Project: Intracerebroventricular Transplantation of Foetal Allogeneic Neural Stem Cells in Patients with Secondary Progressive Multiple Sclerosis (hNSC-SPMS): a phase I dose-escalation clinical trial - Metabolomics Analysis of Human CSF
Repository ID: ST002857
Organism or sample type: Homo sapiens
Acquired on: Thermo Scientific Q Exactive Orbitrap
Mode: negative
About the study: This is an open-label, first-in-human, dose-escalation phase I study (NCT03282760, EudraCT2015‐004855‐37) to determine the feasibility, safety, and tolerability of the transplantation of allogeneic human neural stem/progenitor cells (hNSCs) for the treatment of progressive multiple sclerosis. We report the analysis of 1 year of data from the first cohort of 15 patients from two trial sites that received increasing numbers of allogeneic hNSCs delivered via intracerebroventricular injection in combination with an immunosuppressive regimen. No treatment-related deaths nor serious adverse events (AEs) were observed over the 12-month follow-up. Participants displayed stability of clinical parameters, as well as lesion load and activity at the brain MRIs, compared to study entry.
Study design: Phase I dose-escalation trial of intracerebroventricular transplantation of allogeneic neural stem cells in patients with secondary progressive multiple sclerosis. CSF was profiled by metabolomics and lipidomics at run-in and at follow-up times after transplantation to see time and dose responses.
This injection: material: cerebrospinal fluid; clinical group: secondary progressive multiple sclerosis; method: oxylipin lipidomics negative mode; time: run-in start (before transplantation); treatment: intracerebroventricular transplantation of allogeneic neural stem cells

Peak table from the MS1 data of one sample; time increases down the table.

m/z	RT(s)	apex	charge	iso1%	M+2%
224.031	242	2.9e5	-	-	-
240.064	242	1.1e5	-	-	-
413.003	242	1.1e5	1	39	28
416.002	242	9.5e4	-	-	-
281.016	242	8.5e4	-	-	-
458.969	242	6.4e4	-	-	-
455.969	242	5.5e4	-	-	-
297.508	242	5.2e4	-	-	-
341.074	242	4.8e4	-	-	-
456.968	242	4.8e4	-	-	-
287.223	242	4.6e4	-	-	-
403.048	242	4.0e4	-	-	-
153.057	242	3.7e4	-	-	-
457.969	242	3.5e4	-	-	-
431.123	242	2.9e4	-	-	-
452.971	242	2.7e4	-	-	-
238.672	242	2.2e4	-	-	-
212.129	242	2.1e4	-	-	-
297.581	242	2.3e5	1	20	13
451.023	242	1.0e5	-	-	-
435.296	242	9.0e4	-	-	-
159.008	242	8.7e4	-	-	-
223.375	242	7.2e4	-	-	-
383.051	242	4.5e4	-	-	-
264.983	242	3.5e4	-	-	-
127.038	242	3.3e4	-	-	-
173.045	242	3.1e4	-	-	-
429.047	242	2.7e4	-	-	-
434.991	242	2.5e4	-	-	-
312.506	243	1.9e5	-	-	-
296.518	243	1.1e5	-	-	-
382.053	243	5.5e4	-	-	-
239.445	243	4.1e4	-	-	-
267.197	243	2.5e4	-	-	-
360.974	243	2.3e4	-	-	-
458.001	243	8.6e4	1	32	-
511.117	243	3.4e4	-	-	-
500.091	243	2.4e4	-	-	-
495.049	244	2.6e5	1	41	26
485.020	244	4.2e4	-	-	-
487.017	244	2.6e4	-	-	-
259.119	244	2.3e4	-	-	-
541.037	244	2.6e4	-	-	-
385.081	244	2.8e4	-	-	-
165.066	244	2.4e4	-	-	-
160.998	245	2.2e4	-	-	-
105.044	245	3.2e4	-	-	-
173.030	245	2.3e4	-	-	-
215.165	245	8.6e4	1	14	-
277.181	245	7.2e4	-	-	-
365.035	245	2.1e4	-	-	-
315.181	246	5.9e4	-	-	-
371.244	246	5.3e4	-	-	-
239.165	246	3.1e4	-	-	-
569.172	246	9.3e4	1	28	-
209.012	246	5.1e4	-	-	-
301.023	247	3.0e5	-	-	-
419.051	247	1.5e5	1	31	16
425.054	247	1.4e5	1	28	48
315.022	247	9.2e4	-	-	-
302.023	247	4.3e4	-	-	-
204.940	247	2.3e4	-	-	-
431.033	247	2.3e5	1	35	-
285.207	247	1.4e5	1	17	-
747.376	247	9.4e4	1	56	-
247.170	247	5.6e4	-	-	-
367.014	247	4.4e4	-	-	-
249.978	247	3.7e4	-	-	-
307.190	247	2.6e4	-	-	-
309.207	247	2.6e4	-	-	-
329.074	247	5.2e4	-	-	-
525.041	248	6.8e4	1	37	-
391.286	248	5.8e4	1	30	-
434.991	248	2.6e4	-	-	-
315.254	248	6.7e4	-	-	-
229.181	248	4.2e4	-	-	-
300.218	248	4.1e4	-	-	-
431.317	248	3.2e4	-	-	-
171.019	248	2.6e4	-	-	-
393.151	249	7.0e4	-	-	-
315.135	249	3.5e4	-	-	-
387.134	249	3.2e4	-	-	-
317.107	249	3.0e4	-	-	-
371.157	249	2.3e4	-	-	-
283.228	249	2.3e4	-	-	-
429.301	249	2.1e5	1	34	-
277.145	249	8.6e4	1	17	-
475.307	249	5.8e4	1	36	-
311.063	249	5.1e4	1	26	-
497.289	249	4.4e4	-	-	-
575.070	249	2.3e4	-	-	-
127.038	250	2.6e4	-	-	-
387.239	250	7.1e4	-	-	-
238.672	250	2.2e4	-	-	-
304.964	251	2.3e5	-	-	-
423.010	251	2.1e5	1	26	18
307.159	251	1.5e5	1	16	20
232.924	251	9.6e4	-	-	-
495.049	251	8.5e4	1	32	21
557.086	251	8.1e4	1	38	-
627.037	251	6.9e4	1	52	30
512.979	251	6.4e4	-	-	-
350.970	251	6.3e4	-	-	-
347.011	251	4.8e4	-	-	-
434.963	251	4.7e4	-	-	-
507.028	251	4.0e4	-	-	-
305.964	251	3.7e4	-	-	-
380.997	251	3.5e4	-	-	-
274.972	251	3.4e4	-	-	-
284.974	251	3.1e4	-	-	-
530.050	251	3.0e4	-	-	-
306.961	251	2.8e4	-	-	-
161.893	251	2.8e4	-	-	-
467.054	251	2.6e4	-	-	-
581.048	251	2.5e4	-	-	-
453.037	251	2.2e4	-	-	-
436.959	251	2.2e4	-	-	-
517.031	251	2.2e4	-	-	-
271.228	251	1.2e5	-	-	-
303.989	251	4.1e4	-	-	-
795.376	252	2.5e4	-	-	-
385.308	252	2.1e4	-	-	-
292.995	253	3.1e4	-	-	-
391.270	253	2.3e4	-	-	-
333.137	253	2.9e5	1	19	-
425.054	253	2.4e5	1	35	42
435.082	253	8.2e4	-	-	-
226.987	253	7.1e4	-	-	-
323.107	253	5.7e4	-	-	-
302.023	253	4.0e4	-	-	-
377.162	253	2.4e4	-	-	-
401.123	253	2.3e4	-	-	-
429.047	253	2.0e4	-	-	-
499.072	254	2.3e5	1	37	-
223.375	254	1.7e5	-	-	-
349.055	254	1.1e5	1	21	47
291.016	254	9.2e4	-	-	-
283.086	254	9.1e4	-	-	-
233.028	254	5.9e4	-	-	-
502.069	254	4.6e4	1	47	-
367.014	254	4.3e4	-	-	-
439.054	254	3.1e4	-	-	-
479.108	254	3.0e4	-	-	-
227.004	254	3.0e4	-	-	-
355.112	254	2.9e4	-	-	-
269.034	254	2.7e4	-	-	-
365.073	254	2.1e4	-	-	-
272.231	254	2.1e4	-	-	-
222.679	254	1.1e5	-	-	-
365.141	254	9.1e4	1	20	-
222.684	254	4.5e4	-	-	-
381.054	254	2.3e4	-	-	-
383.242	254	1.7e5	1	21	-
289.937	254	5.1e4	-	-	-
451.230	254	3.2e4	-	-	-
373.213	254	3.0e4	-	-	-
573.110	254	2.2e4	-	-	-
351.231	255	2.6e4	-	-	-
517.031	255	2.1e4	-	-	-
559.385	256	7.3e4	1	32	-
284.974	256	5.9e4	-	-	-
313.239	256	7.0e4	1	19	-
445.085	256	2.8e5	1	38	23
509.101	256	1.3e5	1	48	26
463.096	256	1.3e5	1	34	22
501.069	256	1.2e5	-	-	-
553.127	256	5.5e4	1	41	-
393.105	257	2.8e4	-	-	-
375.025	257	1.3e5	1	28	14
409.022	257	9.4e4	1	26	56
299.149	257	7.3e4	-	-	-
377.038	257	4.5e4	-	-	-
441.033	257	3.4e4	-	-	-
365.231	257	2.7e4	-	-	-
297.244	257	2.7e5	1	18	-
357.014	257	1.5e5	1	28	18
436.971	257	9.8e4	1	35	20
573.026	257	8.9e4	1	45	32
311.223	257	7.5e4	1	21	-
562.997	257	6.2e4	1	38	54
595.009	257	3.7e4	-	-	-
319.123	257	2.5e4	-	-	-
509.009	257	2.3e4	-	-	-
171.138	257	2.1e4	-	-	-
391.270	257	2.1e4	-	-	-
167.019	258	2.4e5	-	-	-
222.679	258	5.8e4	-	-	-
299.223	258	4.7e4	-	-	-
195.014	258	3.5e4	-	-	-
485.020	258	4.6e4	1	34	-
282.995	259	1.1e5	-	-	-
307.047	259	5.2e4	-	-	-
365.035	259	4.2e4	-	-	-
433.012	259	3.3e4	-	-	-
277.184	259	2.4e4	-	-	-
479.018	259	2.4e4	-	-	-
479.108	260	2.0e4	-	-	-
300.026	260	3.0e5	-	-	-
301.023	260	2.3e5	-	-	-
317.072	260	1.8e5	-	-	-
627.165	260	1.1e5	-	-	-
415.318	260	8.9e4	1	27	-
628.166	260	7.8e4	1	62	-
425.054	260	6.5e4	1	31	-
381.054	260	5.9e4	1	35	29
403.111	260	5.8e4	-	-	-
243.036	260	4.9e4	-	-	-
525.041	260	4.8e4	1	33	-
353.049	260	3.4e4	-	-	-
558.018	260	3.4e4	1	51	-
292.995	260	3.2e4	-	-	-
389.095	260	2.9e4	-	-	-
458.001	260	2.1e4	-	-	-
313.657	260	9.1e4	-	-	-
269.034	260	7.8e4	-	-	-
240.064	260	6.8e4	-	-	-
242.038	260	5.9e4	-	-	-
363.077	260	3.5e4	-	-	-
519.103	260	3.2e4	-	-	-
413.003	260	2.9e4	-	-	-
472.340	260	2.8e4	-	-	-
302.023	260	2.8e4	-	-	-
463.059	261	1.5e5	1	38	24
312.499	261	8.3e4	-	-	-
517.046	261	7.3e4	1	39	68
459.007	261	7.0e4	1	25	-
318.980	261	4.1e4	-	-	-
527.075	261	4.0e4	-	-	-
291.161	261	4.0e4	-	-	-
409.273	261	1.2e5	1	22	25
437.025	261	4.8e4	-	-	-
456.345	261	3.1e4	-	-	-
521.083	262	2.5e5	1	44	32
585.099	262	1.2e5	1	46	30
575.070	262	9.0e4	-	-	-
577.068	262	5.1e4	1	39	-
367.014	262	2.7e4	-	-	-
629.126	262	2.6e4	-	-	-
407.257	262	1.2e5	-	-	-
409.254	263	4.0e4	-	-	-
435.082	263	1.4e5	-	-	-
279.164	263	5.7e4	-	-	-
226.987	263	5.2e4	-	-	-
377.273	264	2.8e5	1	32	-
233.028	264	1.6e5	-	-	-
132.976	264	1.3e5	-	-	-
455.072	264	9.1e4	-	-	-
323.220	264	5.7e4	-	-	-
166.263	264	2.9e5	-	-	-
168.019	264	2.2e5	-	-	-
152.967	264	2.0e5	-	-	-
165.818	264	1.8e5	-	-	-
169.016	264	1.6e5	-	-	-
166.811	264	1.4e5	-	-	-
477.129	264	1.4e5	1	45	-
409.022	264	1.2e5	-	-	-
151.987	264	1.2e5	-	-	-
358.993	264	1.0e5	-	-	-
193.035	264	9.8e4	-	-	-
195.014	264	8.3e4	-	-	-
487.022	264	7.2e4	-	-	-
213.042	264	7.2e4	-	-	-
248.960	264	6.7e4	-	-	-
411.019	264	6.6e4	-	-	-
226.006	264	6.1e4	-	-	-
119.961	264	5.9e4	-	-	-
427.068	264	2.4e5	-	-	-
224.031	264	2.1e5	-	-	-
632.036	264	1.7e5	1	44	32
179.019	264	1.3e5	-	-	-
339.200	264	1.1e5	-	-	-
136.972	264	1.1e5	-	-	-
212.045	264	1.1e5	-	-	-
164.587	264	9.2e4	-	-	-
136.047	264	7.2e4	-	-	-
103.039	265	1.6e5	-	-	-
165.815	265	1.6e5	-	-	-
505.052	265	7.7e4	-	-	-
323.169	265	7.2e4	-	-	-
326.187	265	4.9e4	-	-	-
221.154	265	2.6e5	-	-	-
594.123	265	7.6e4	-	-	-
465.111	265	5.7e4	-	-	-
451.023	265	5.0e4	-	-	-
311.259	266	3.1e4	-	-	-
108.044	266	3.0e4	-	-	-
250.145	266	1.2e5	-	-	-
349.236	266	4.7e4	-	-	-
138.055	266	4.0e4	-	-	-
160.892	266	3.6e4	-	-	-
201.113	266	3.4e4	-	-	-
241.181	266	5.4e4	-	-	-
162.019	266	3.9e4	-	-	-
645.066	267	2.6e5	1	66	36
635.037	267	1.3e5	1	66	72
523.062	267	1.1e5	1	45	-
532.020	267	5.8e4	-	-	-
159.893	267	4.9e4	-	-	-
132.055	267	3.1e4	-	-	-
148.051	267	2.4e4	-	-	-
107.024	267	2.1e4	-	-	-
137.071	267	6.3e4	-	-	-
162.893	267	5.2e4	-	-	-
151.050	267	4.8e4	-	-	-
283.264	267	4.2e4	-	-	-
143.045	267	4.0e4	-	-	-
153.066	267	3.6e4	-	-	-
133.039	267	3.1e4	-	-	-
659.027	267	4.9e4	-	-	-
227.165	267	3.5e4	-	-	-
131.034	268	6.4e4	-	-	-
173.081	268	4.4e4	-	-	-
111.007	268	3.1e4	-	-	-
701.253	268	2.9e5	1	52	25
379.156	268	2.2e5	1	29	-
657.158	268	8.7e4	-	-	-
287.044	268	8.6e4	-	-	-
641.107	268	7.0e4	-	-	-
369.127	268	6.8e4	-	-	-
653.088	268	5.8e4	-	-	-
128.034	268	4.1e4	-	-	-
731.178	268	3.9e4	-	-	-
477.093	268	2.8e5	-	-	-
419.960	268	2.1e5	-	-	-
689.111	268	2.0e5	1	51	46
465.055	268	1.9e5	1	28	49
305.964	268	1.6e5	-	-	-
527.020	268	1.3e5	-	-	-
433.013	268	1.3e5	-	-	-
717.105	268	1.1e5	-	-	-
306.961	268	1.1e5	-	-	-
488.108	268	1.0e5	-	-	-
667.048	268	1.0e5	1	46	54
634.015	268	1.0e5	-	-	-
420.957	268	9.5e4	-	-	-
266.963	268	8.5e4	-	-	-
348.010	268	8.5e4	-	-	-
389.288	268	7.4e4	-	-	-
146.982	268	7.1e4	-	-	-
390.266	268	6.7e4	-	-	-
474.094	268	6.3e4	-	-	-
282.984	268	5.6e4	-	-	-
491.107	268	5.5e4	-	-	-
480.974	268	4.4e4	-	-	-
154.946	268	3.5e4	-	-	-
347.011	268	3.0e5	-	-	-
465.092	268	2.7e5	1	32	-
350.971	268	2.7e5	1	16	-
353.201	268	2.7e5	1	27	-
503.069	268	2.3e5	1	36	-
301.006	268	2.3e5	-	-	-
539.094	268	2.2e5	1	51	35
274.972	268	2.2e5	-	-	-
761.151	268	2.0e5	1	69	55
226.986	268	1.9e5	-	-	-
363.042	268	1.4e5	-	-	-
491.090	268	1.3e5	-	-	-
171.027	268	1.2e5	-	-	-
487.054	268	9.7e4	-	-	-
244.997	268	9.7e4	-	-	-
483.059	268	9.5e4	-	-	-
469.044	268	9.4e4	-	-	-
388.865	268	8.1e4	-	-	-
302.985	268	8.1e4	-	-	-
569.067	268	7.4e4	-	-	-
431.124	268	7.3e4	-	-	-
719.105	268	6.5e4	-	-	-
529.018	268	6.4e4	-	-	-
489.001	268	6.2e4	-	-	-
489.110	268	6.0e4	-	-	-
102.779	268	5.5e4	-	-	-
128.958	268	5.1e4	-	-	-
389.294	268	4.3e4	-	-	-
503.049	268	4.1e4	-	-	-
226.963	268	4.0e4	-	-	-
452.072	269	3.1e5	1	16	-
507.139	269	1.6e5	-	-	-
417.071	269	1.1e5	-	-	-
525.039	269	1.1e5	-	-	-
501.051	269	1.1e5	-	-	-
583.433	269	1.0e5	-	-	-
507.103	269	9.5e4	-	-	-
530.003	269	5.4e4	-	-	-
558.990	269	4.3e4	-	-	-
185.042	269	2.9e4	-	-	-
102.955	269	7.0e4	-	-	-
473.109	269	5.9e4	-	-	-
284.992	269	5.2e4	-	-	-
505.125	269	4.3e4	-	-	-
388.273	269	2.2e5	-	-	-
434.132	269	1.0e5	-	-	-
250.145	269	3.4e4	-	-	-
168.102	269	2.9e4	-	-	-
523.062	270	1.6e5	1	52	29
180.972	270	1.4e5	-	-	-
313.175	270	8.0e4	-	-	-
139.006	270	7.6e4	-	-	-
167.082	270	3.6e4	-	-	-
128.034	270	3.4e4	-	-	-
104.953	270	3.0e4	-	-	-
